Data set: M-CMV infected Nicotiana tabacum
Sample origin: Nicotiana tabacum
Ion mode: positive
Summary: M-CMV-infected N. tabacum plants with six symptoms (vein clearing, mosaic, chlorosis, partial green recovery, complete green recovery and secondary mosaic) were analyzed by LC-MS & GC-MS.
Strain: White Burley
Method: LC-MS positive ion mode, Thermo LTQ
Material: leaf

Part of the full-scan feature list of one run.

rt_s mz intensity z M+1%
219 242.1 1.0e5 1 20
219 225.1 8.0e4 - -
220 322.3 9.9e4 1 22
221 519.0 7.3e4 1 41
221 519.3 8.1e4 1 36
221 96.1 1.2e6 - -
221 823.3 7.5e4 1 47
223 102.0 1.2e5 - -
223 105.8 1.2e5 - -
224 304.1 1.4e5 - -
224 97.8 1.4e5 - -
225 371.1 9.7e4 1 33
225 96.0 1.1e6 - -
226 96.7 3.8e6 - -
226 522.4 4.2e5 - -
226 523.4 3.2e5 1 31
226 93.0 1.4e5 - -
226 521.6 9.2e4 - -
226 840.3 8.9e4 1 25
226 84.0 7.6e4 - -
227 839.3 7.2e4 - -
228 280.1 1.8e5 - -
229 316.0 1.1e5 1 21
229 190.0 7.7e4 - -
230 150.1 7.9e5 - -
230 151.1 2.4e5 - -
230 181.9 1.6e5 - -
230 167.0 1.5e5 - -
230 301.2 7.6e4 - -
230 172.1 7.1e4 - -
231 180.0 3.4e5 - -
231 95.5 2.4e5 - -
232 378.1 9.6e4 1 37
232 254.1 1.6e5 1 13
235 194.2 2.6e5 - -
236 233.1 1.1e5 - -
236 228.0 2.8e5 1 15
238 206.1 3.3e5 1 14
238 211.1 8.8e4 - -
239 196.0 1.5e5 - -
239 318.3 1.0e5 - -
239 325.3 9.3e4 - -
239 321.0 8.0e4 1 30
240 319.0 4.1e5 - -
240 320.0 2.2e5 - -
240 301.3 2.0e5 - -
240 324.3 1.9e5 - -
240 302.2 1.4e5 - -
240 626.2 1.0e5 1 40
240 603.1 7.8e4 - -
241 221.9 5.6e5 1 15
241 190.1 4.6e5 1 13
241 172.2 2.0e5 - -
241 195.1 2.0e5 - -
241 227.1 2.5e5 - -
241 204.1 1.4e5 - -
241 173.0 1.1e5 1 22
243 169.1 7.1e4 - -
244 823.3 3.1e5 1 53
244 845.5 1.2e5 1 31
247 181.1 5.4e5 1 17
247 821.2 2.5e5 1 45
247 837.8 1.6e5 1 60
247 843.5 1.1e5 1 50
247 839.3 1.1e5 - -
248 191.1 7.1e4 - -
250 548.2 5.8e5 1 46
250 95.7 4.4e5 - -
250 209.1 4.2e5 1 16
250 553.4 1.5e5 1 40
250 547.5 9.9e4 - -
250 520.2 8.6e4 1 17
251 294.1 9.1e4 - -
251 348.1 9.3e4 1 17
252 278.2 5.1e6 1 26
253 342.3 1.8e5 1 23
253 212.1 1.5e6 - -
253 213.1 4.6e5 1 14
253 195.2 2.1e5 - -
253 548.2 1.5e5 1 54
253 217.1 9.8e4 - -
254 250.1 8.2e4 - -
255 309.2 1.0e5 1 27
256 549.2 1.5e5 1 48
257 450.3 9.7e5 1 22
257 455.4 6.1e5 1 21
257 954.5 7.7e4 1 72
257 268.0 9.5e4 1 17
259 318.1 2.6e5 1 19
259 246.3 1.1e5 1 22
259 323.3 8.2e4 1 30
260 96.1 8.4e5 - -
261 359.4 1.0e5 1 38
262 372.2 1.1e5 1 31
267 807.4 4.4e6 1 45
267 829.5 1.0e6 1 48
267 851.4 1.0e5 1 38
268 95.6 4.1e5 - -
268 226.1 7.9e4 - -
269 954.5 9.8e4 1 93
270 598.2 7.5e4 1 29
271 291.1 1.4e5 1 21
271 363.3 7.8e4 1 24
271 305.3 7.2e4 1 21
271 347.4 8.2e4 - -
272 523.4 8.2e4 - -
272 403.3 1.2e5 1 24
273 374.1 1.3e5 1 24
274 96.0 1.0e6 - -
274 470.3 3.0e6 1 25
274 475.3 9.4e5 1 26
274 394.4 7.0e5 1 25
274 399.3 2.9e5 1 23
274 453.5 9.5e4 1 27
277 805.4 1.0e5 1 50
277 227.0 3.2e6 1 15
277 210.2 3.8e5 1 17
277 434.9 3.2e5 1 24
277 226.1 1.0e7 - -
277 209.2 1.2e6 - -
277 433.5 5.8e5 - -
277 231.1 4.5e5 - -
277 208.2 3.2e5 - -
277 232.1 1.6e5 1 18
277 224.4 8.8e4 - -
277 439.1 8.1e4 1 47
279 490.2 8.4e5 1 30
279 95.7 4.7e5 - -
279 495.3 1.7e5 1 26
279 390.2 7.2e4 - -
280 502.2 2.3e5 1 30
280 507.5 1.4e5 1 31
280 331.1 4.0e5 - -
280 332.1 1.5e5 1 34
280 314.2 1.4e5 - -
280 336.3 7.8e4 - -
280 268.3 7.8e4 - -
280 426.2 7.3e4 1 29
282 466.2 7.3e4 1 26
283 235.1 1.2e5 1 28
283 794.1 1.0e5 - -
284 223.1 7.6e4 - -
285 502.1 4.1e5 1 18
285 507.5 3.0e5 1 25
285 96.1 1.1e6 - -
286 215.9 7.4e5 1 12
286 805.4 3.2e5 1 51
286 221.1 1.5e5 1 23
286 827.6 1.0e5 1 40
286 199.1 3.4e5 1 18
287 822.3 8.9e4 1 32
288 822.7 8.5e4 1 14
289 274.3 1.5e5 1 24
290 346.2 3.4e6 1 18
290 351.4 9.6e5 1 18
290 679.0 7.4e5 1 23
290 158.1 2.0e5 - -
290 213.1 1.3e5 - -
290 311.2 1.1e5 1 26
290 293.3 7.9e4 1 29
291 244.2 5.3e5 1 24
291 266.2 1.8e5 1 25
291 240.2 1.0e5 1 19
291 95.5 2.8e5 - -
293 228.2 5.9e5 1 19
293 282.3 2.7e5 1 18
293 288.4 1.5e5 - -
293 186.2 1.4e5 - -
295 287.2 1.6e5 - -
295 288.4 1.5e5 1 26
295 345.4 1.4e5 - -
295 340.1 1.4e5 1 27
297 95.7 5.0e5 - -
297 393.4 2.4e5 1 31
297 388.1 1.3e5 1 27
297 348.2 1.5e6 1 21
297 404.1 6.5e5 1 19
297 353.4 5.5e5 1 25
297 291.3 4.0e5 1 20
297 313.2 1.1e5 1 23
297 409.3 1.0e5 1 25
297 683.1 9.9e4 - -
297 213.1 9.6e4 - -
297 684.1 9.5e4 - -
297 739.5 8.0e4 1 52
298 225.3 1.1e5 - -
298 371.2 7.8e4 - -
298 734.3 7.4e4 1 41
300 502.2 1.7e5 1 39
300 507.5 1.4e5 1 25
300 183.2 7.1e4 - -
301 287.2 9.6e4 - -
302 356.1 2.4e5 1 28
302 345.4 1.3e5 - -
302 316.4 1.1e5 - -
302 244.2 8.1e4 - -
302 361.4 1.4e5 1 29
303 311.3 2.3e5 - -
304 330.2 1.4e5 - -
304 333.4 1.2e5 1 35
